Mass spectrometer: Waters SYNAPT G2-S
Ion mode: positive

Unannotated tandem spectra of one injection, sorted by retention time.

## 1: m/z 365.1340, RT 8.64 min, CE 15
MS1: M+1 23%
>40%: 365.132
10-40%: 357.701
<10%: 153.893 162.995 213.058 243.103 264.966 265.708 269.724 280.845 298.065 309.839 334.838 336.197 336.282 358.255 362.003

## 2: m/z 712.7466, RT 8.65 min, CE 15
>40%: 712.745
<10%: 147.080 175.092 353.108 457.286 507.101 540.242 540.291 582.495 665.551 668.732 669.064 689.053 689.390 690.072 690.716 693.401 701.752

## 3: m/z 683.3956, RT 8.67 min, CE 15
>40%: 683.397
<10%: 331.173 405.210 529.390 618.329 625.005 636.476 639.705 639.716 640.038 644.699 652.974 653.418 654.707 659.378 659.696 661.705 675.668

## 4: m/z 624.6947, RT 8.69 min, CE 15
>40%: 624.694
<10%: 213.114 247.207 274.140 354.130 407.199 419.224 440.212 494.970 580.665 581.818 590.998 596.333 622.508

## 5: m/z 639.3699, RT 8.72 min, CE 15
>40%: 639.371
<10%: 184.889 213.073 361.177 395.383 454.233 471.253 485.262 521.272 556.638 595.329 595.687 597.824 604.583 610.352 611.966 626.986 631.617

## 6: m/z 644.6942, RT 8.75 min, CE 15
>40%: 624.685 644.691 644.703
10-40%: 137.135 147.081 319.929 358.032 451.223 463.669 470.432 484.931 489.219 548.955 565.994 584.758 595.312 625.355 627.032

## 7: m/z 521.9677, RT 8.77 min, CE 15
>40%: 521.968
<10%: 152.950 255.851 276.012 287.145 397.833 411.476 416.022 419.989 459.315 464.246 471.242 504.740 505.243 506.261 507.275 512.256 516.529

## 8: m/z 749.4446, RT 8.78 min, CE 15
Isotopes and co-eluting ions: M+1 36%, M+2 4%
>40%: 749.443
<10%: 617.345 706.894

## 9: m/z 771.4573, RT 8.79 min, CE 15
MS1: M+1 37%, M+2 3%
>40%: 771.457
<10%: 625.835 705.411 705.428 705.922 710.191 727.411 728.403 728.921 735.411 736.412 736.500

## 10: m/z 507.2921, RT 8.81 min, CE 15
>40%: 507.299
<10%: 164.932 271.132 273.093 279.061 285.843 303.142 326.840 375.192 382.338 401.326 419.228 426.970 446.508 470.259 476.074 487.814 500.076

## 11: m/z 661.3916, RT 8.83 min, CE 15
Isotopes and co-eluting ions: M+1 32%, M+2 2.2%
>40%: 661.392
<10%: 618.332

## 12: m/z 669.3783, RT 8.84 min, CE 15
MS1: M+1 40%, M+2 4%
>40%: 669.379
10-40%: 639.380
<10%: 115.145 196.106 247.208 269.282 338.678 411.213 435.225 548.286 585.683 605.325 610.338 638.391 639.878 640.377 665.144 665.582

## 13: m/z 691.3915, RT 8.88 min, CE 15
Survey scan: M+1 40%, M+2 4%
>40%: 691.393
<10%: 276.201 287.144 420.339 513.830 533.319 584.336 595.352 595.865 620.098 624.535 626.619 628.353 648.433 656.890 661.378 661.399 662.890

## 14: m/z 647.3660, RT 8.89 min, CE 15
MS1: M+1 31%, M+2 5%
>40%: 647.364
<10%: 213.212 215.090 257.138 262.134 385.189 440.993 470.694 471.083 476.863 523.266 586.246 586.628 595.315 611.318 611.804 617.368 643.692

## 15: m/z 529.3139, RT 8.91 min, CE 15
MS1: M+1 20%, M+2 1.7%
>40%: 529.314
<10%: 119.162 234.829 239.172 271.151 283.839 309.867 335.139 357.139 383.319 398.710 413.744 413.832 419.225 446.190 467.248 486.268 508.755

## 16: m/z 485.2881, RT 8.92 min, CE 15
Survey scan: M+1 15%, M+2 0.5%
>40%: 485.288
<10%: 199.098 215.089 243.117 271.153 287.142 331.171 353.185 367.813 376.207 383.781 384.941 391.193 419.225 420.224 435.228 442.237 479.243

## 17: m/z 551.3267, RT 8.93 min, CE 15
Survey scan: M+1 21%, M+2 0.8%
>40%: 551.326
<10%: 215.084 331.181 344.296 347.167 362.783 375.204 443.539 454.842 475.912 491.289 509.284 515.271 527.216 536.506 543.012 543.332 545.280

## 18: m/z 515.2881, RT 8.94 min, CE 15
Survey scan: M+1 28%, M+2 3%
>40%: 230.266 244.125 245.108 252.978 258.142 287.142 298.347 385.774 441.769 445.972 469.387 515.283 515.292
10-40%: 287.190 390.172 405.462 465.814 507.281

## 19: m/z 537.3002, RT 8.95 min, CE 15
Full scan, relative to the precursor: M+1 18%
>40%: 537.300
10-40%: 121.100 133.088 147.065 227.123 237.151 288.143 298.249 302.069 315.177 361.227 365.153 378.736 392.268 401.263 507.272 533.814
<10%: 265.928

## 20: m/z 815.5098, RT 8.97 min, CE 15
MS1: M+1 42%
>40%: 815.510

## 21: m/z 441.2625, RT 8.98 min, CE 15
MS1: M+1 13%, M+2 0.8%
>40%: 441.266
10-40%: 441.257
<10%: 111.881 164.924 168.048 169.083 172.966 229.906 243.122 287.138 287.148 346.030 347.167 395.996 397.444 414.223 434.070 435.220

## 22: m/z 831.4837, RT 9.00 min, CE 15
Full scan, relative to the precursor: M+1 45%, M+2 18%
>40%: 831.483
<10%: 462.824 493.724 516.506 518.003 519.557 557.044 619.186 621.175 716.850 717.437 720.244 742.922 760.772 765.938 771.483 800.480 801.491

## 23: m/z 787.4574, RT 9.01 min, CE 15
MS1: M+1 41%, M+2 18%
>40%: 787.456
<10%: 319.268 377.058 550.545 573.113 577.974 608.331 691.742 694.702 698.689 712.427 718.597 747.974 749.505 756.445 756.467 756.955 773.970

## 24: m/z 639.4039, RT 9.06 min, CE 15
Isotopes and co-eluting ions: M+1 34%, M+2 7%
>40%: 639.404
<10%: 199.092 271.157 287.148 436.981 456.044 553.269 553.293

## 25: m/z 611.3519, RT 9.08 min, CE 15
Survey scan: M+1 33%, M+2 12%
>40%: 611.351
<10%: 115.075 182.893 198.961 226.014 312.081 329.188 371.429 389.336 400.977 421.239 451.230 473.181 541.603 580.356 580.860 588.448 589.914

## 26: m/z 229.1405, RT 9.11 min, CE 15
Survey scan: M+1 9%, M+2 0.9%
>40%: 229.144
10-40%: 110.854 113.948 118.152 126.019 140.900 148.822 150.838 175.794 176.031 184.934 185.208 202.879 203.129 221.981 229.138
<10%: 104.858 175.013

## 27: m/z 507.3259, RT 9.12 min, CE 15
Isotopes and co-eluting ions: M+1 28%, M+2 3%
>40%: 507.327
<10%: 140.070 204.105 236.105 243.117 243.937 269.085 304.851 323.167 381.189 387.851 408.991 411.001 421.217 421.227 440.335 442.218 503.286

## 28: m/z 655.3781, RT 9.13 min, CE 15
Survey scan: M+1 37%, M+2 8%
>40%: 655.380
10-40%: 184.889 200.864 256.893 315.914 339.950 369.390 421.770 436.391 447.248 502.414 519.931 527.885 570.889 594.334 617.845 650.614 652.648

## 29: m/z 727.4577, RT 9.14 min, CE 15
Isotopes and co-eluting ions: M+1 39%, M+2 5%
>40%: 727.450 727.466
10-40%: 142.033 229.104 246.117 290.770 358.851 375.185 375.198 520.315 564.839
<10%: 425.209 437.867 546.068 648.892 682.200 682.387 682.897

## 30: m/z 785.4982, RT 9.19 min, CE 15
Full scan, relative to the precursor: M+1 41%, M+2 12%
>40%: 785.496
<10%: 161.903 226.955 262.151 268.837 378.737 505.667 560.262 562.222 563.023 580.177 586.904 653.272 682.429 690.486 697.008 711.362 714.348
